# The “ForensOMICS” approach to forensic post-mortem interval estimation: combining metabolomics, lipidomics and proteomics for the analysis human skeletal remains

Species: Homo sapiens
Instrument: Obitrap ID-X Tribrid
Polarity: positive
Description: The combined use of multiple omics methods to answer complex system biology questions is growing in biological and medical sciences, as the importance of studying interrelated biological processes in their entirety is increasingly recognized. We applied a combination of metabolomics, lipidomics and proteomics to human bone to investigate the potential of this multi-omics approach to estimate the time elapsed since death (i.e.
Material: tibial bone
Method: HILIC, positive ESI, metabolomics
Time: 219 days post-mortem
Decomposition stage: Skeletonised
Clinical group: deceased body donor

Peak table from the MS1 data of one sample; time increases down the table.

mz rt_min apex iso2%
370.7347 6.43 6.7e4 -
553.3532 6.43 6.0e4 -
445.7891 6.43 5.2e4 -
583.7432 6.43 4.8e4 -
684.7629 6.43 4.7e4 -
213.1337 6.43 4.7e4 -
392.7482 6.43 4.6e4 -
741.4652 6.43 4.2e4 -
464.9673 6.43 3.8e4 -
627.1003 6.43 3.7e4 -
535.8357 6.43 3.7e4 -
152.0813 6.44 3.8e4 -
135.0660 6.45 1.9e5 -
170.0918 6.45 7.7e4 -
539.7167 6.45 6.7e4 -
420.4042 6.45 4.3e4 -
710.9477 6.45 3.7e4 -
138.0656 6.46 6.6e4 -
578.3681 6.46 5.9e4 -
929.5734 6.46 5.5e4 -
655.7466 6.46 5.3e4 -
581.7008 6.47 2.8e5 -
538.6778 6.47 5.9e4 -
666.9217 6.47 3.9e4 -
152.0562 6.48 8.9e4 -
137.0817 6.49 1.4e5 -
640.4021 6.49 1.3e5 -
710.4467 6.49 1.1e5 -
186.1231 6.49 3.9e4 -
169.1078 6.51 7.2e4 -
208.1073 6.51 4.2e4 -
134.0708 6.52 2.6e5 -
493.2282 6.52 2.0e5 -
479.3082 6.52 1.4e5 -
670.4214 6.52 4.0e4 -
173.1026 6.52 4.0e4 -
146.1169 6.54 1.9e5 -
346.2764 6.55 4.1e4 -
173.4607 6.56 2.2e5 -
508.9928 6.57 1.3e5 -
